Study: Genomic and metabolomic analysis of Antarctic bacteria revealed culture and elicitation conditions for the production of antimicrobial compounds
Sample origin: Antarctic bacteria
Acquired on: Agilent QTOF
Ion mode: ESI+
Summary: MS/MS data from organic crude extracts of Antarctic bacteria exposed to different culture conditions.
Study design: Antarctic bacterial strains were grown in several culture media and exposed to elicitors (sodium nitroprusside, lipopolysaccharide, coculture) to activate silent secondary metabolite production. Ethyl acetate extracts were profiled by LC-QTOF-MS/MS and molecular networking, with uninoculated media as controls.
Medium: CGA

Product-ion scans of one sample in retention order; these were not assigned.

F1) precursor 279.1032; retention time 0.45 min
peaks = [(55.020,100),(56.964,64),(131.949,39),(188.861,6)]

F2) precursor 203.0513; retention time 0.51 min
peaks = [(51.022,23),(51.940,18),(55.016,19),(55.934,100),(56.942,48),(56.965,80),(57.932,28),(60.991,16),(67.016,28),(68.963,24),(70.956,6),(72.935,7),(74.066,5),(84.957,13),(96.982,14),(128.892,22)]

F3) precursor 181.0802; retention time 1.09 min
peaks = [(50.008,21),(51.016,100),(52.025,23),(52.993,5),(53.026,9),(55.010,4),(62.006,16),(63.014,31),(65.030,14),(67.006,10),(67.925,4),(74.006,6),(75.012,23),(76.022,21),(77.029,80),(78.021,5),(78.035,15),(86.006,13),(88.017,8),(89.028,25),(90.034,4),(92.046,2),(99.010,3),(101.020,4),(102.033,5),(107.038,5),(125.018,3),(126.031,8)]

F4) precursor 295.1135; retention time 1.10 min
peaks = [(53.032,22),(54.030,47),(55.010,42),(55.931,12),(67.971,92),(68.042,58),(70.055,37),(77.032,100),(78.035,58),(81.948,22),(81.996,15),(91.041,35),(94.943,46),(97.957,52),(101.023,35),(107.058,79),(110.868,21),(127.040,30),(128.034,43),(131.988,69),(133.001,22),(133.033,93),(137.001,40),(144.026,25),(145.052,25),(146.045,56),(183.042,24),(205.946,26)]

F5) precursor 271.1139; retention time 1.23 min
peaks = [(54.000,9),(55.048,39),(56.962,14),(65.030,100),(66.026,22),(70.060,16),(77.031,49),(91.042,44),(93.046,26),(102.034,53),(107.040,33),(113.996,56),(115.040,13),(126.021,23),(131.007,3),(140.035,17),(142.034,26),(156.061,19),(216.052,2),(242.057,28)]

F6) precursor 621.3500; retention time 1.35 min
peaks = [(105.071,37),(113.056,20),(147.112,22),(180.071,25),(182.100,31),(194.098,24),(206.093,27),(208.107,82),(209.114,33),(210.127,60),(211.143,27),(220.112,100),(221.119,34),(222.123,48),(234.125,46),(254.118,48),(335.061,24),(336.143,24),(444.243,20),(446.255,23),(462.258,20),(470.258,24),(486.297,22),(488.295,32),(489.299,22),(518.320,35),(562.310,95),(563.312,39)]

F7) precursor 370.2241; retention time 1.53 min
peaks = [(57.062,13),(65.030,40),(92.040,74),(93.044,15),(103.041,15),(104.036,14),(116.039,12),(117.044,65),(118.053,14),(130.050,100),(131.058,21),(133.070,10),(143.053,15),(144.065,31),(156.064,18),(158.044,11),(167.054,17),(168.062,14),(180.063,14),(195.080,11),(207.068,30),(208.076,11),(220.074,14),(221.083,62),(222.086,11),(223.094,11),(233.082,13),(235.096,32)]

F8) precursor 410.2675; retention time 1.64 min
peaks = [(55.013,35),(55.048,100),(56.014,30),(76.031,30),(77.029,40),(81.060,50),(128.049,31),(131.072,37),(141.051,40),(142.060,73),(143.068,63),(153.053,34),(155.069,50),(156.075,27),(157.086,34),(165.049,38),(167.062,55),(168.073,32),(169.081,32),(179.066,27),(180.069,28),(181.080,33),(182.090,29),(183.093,70),(192.073,30),(194.086,35),(203.063,29),(207.089,29)]

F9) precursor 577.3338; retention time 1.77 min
peaks = [(81.067,43),(83.047,25),(85.067,20),(91.054,37),(93.067,18),(95.084,26),(105.068,72),(129.069,30),(132.060,22),(133.095,18),(149.127,16),(157.105,100),(159.113,45),(187.090,29),(193.100,23),(195.114,32),(211.157,24),(213.161,20),(228.146,16),(229.161,36),(235.119,35),(267.135,39),(293.216,37),(403.235,19),(418.226,18),(487.248,18),(488.273,24),(577.337,38)]

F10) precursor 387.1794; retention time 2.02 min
peaks = [(51.016,3),(69.025,2),(77.030,40),(78.033,4),(79.045,34),(80.046,3),(89.026,2),(91.043,9),(93.058,2),(103.042,16),(104.045,2),(105.058,100),(106.060,11)]

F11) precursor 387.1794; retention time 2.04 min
peaks = [(53.034,3),(65.031,3),(77.030,64),(78.034,6),(79.046,45),(80.049,4),(91.043,6),(93.061,6),(103.043,25),(104.045,4),(105.058,100),(106.062,7),(260.103,3),(338.408,2)]

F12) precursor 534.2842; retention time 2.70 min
peaks = [(51.017,2),(55.047,13),(56.052,3),(57.026,5),(65.031,6),(69.025,9),(71.041,2),(77.030,5),(79.046,3),(83.039,5),(85.019,4),(91.044,6),(93.058,11),(94.062,2),(99.032,2),(103.045,3),(105.058,100),(106.060,13),(119.035,13),(121.050,3),(165.049,2),(174.108,2),(281.261,2),(282.241,2)]

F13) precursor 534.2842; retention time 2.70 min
peaks = [(55.047,9),(57.063,2),(69.026,9),(69.060,4),(77.028,6),(79.045,19),(83.039,13),(84.042,2),(85.019,6),(91.046,3),(93.060,10),(94.065,3),(103.040,3),(105.058,100),(106.062,8),(111.032,6),(116.047,2),(119.036,9),(168.065,3)]

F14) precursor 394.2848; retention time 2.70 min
peaks = [(55.047,92),(57.062,13),(77.031,10),(80.039,8),(81.049,9),(83.074,12),(92.038,27),(93.046,64),(105.031,8),(106.015,23),(106.040,30),(107.049,87),(108.053,16),(118.051,8),(120.067,30),(129.055,13),(133.025,7),(134.033,52),(156.063,8),(167.053,32),(168.060,14),(169.068,10),(181.053,10),(182.064,17),(183.072,74),(184.078,100),(185.081,9),(194.069,7)]

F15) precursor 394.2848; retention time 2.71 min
peaks = [(55.048,65),(57.064,13),(65.033,9),(80.041,10),(81.049,9),(83.076,6),(92.037,15),(93.046,79),(94.048,13),(101.993,7),(106.040,14),(107.049,47),(108.055,11),(120.066,15),(129.056,7),(133.026,8),(134.035,11),(135.033,7),(135.072,7),(166.045,20),(167.053,26),(168.061,19),(169.069,8),(181.054,19),(183.071,62),(184.080,100),(185.081,13),(193.059,8)]

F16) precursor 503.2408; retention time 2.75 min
peaks = [(51.023,2),(69.033,8),(77.037,10),(79.054,12),(80.057,3),(91.054,20),(92.057,3),(94.071,3),(103.052,15),(104.060,6),(105.069,100),(106.072,9),(107.083,3),(117.068,8),(118.061,4),(118.071,3),(119.046,6),(119.084,56),(120.087,7),(132.079,3),(158.092,3)]

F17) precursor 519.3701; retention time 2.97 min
peaks = [(57.069,100),(58.071,3),(77.037,13),(91.051,10),(105.070,4),(132.092,3),(138.008,3),(147.113,8),(156.021,29),(174.030,7),(215.014,3),(250.061,78),(251.063,9)]
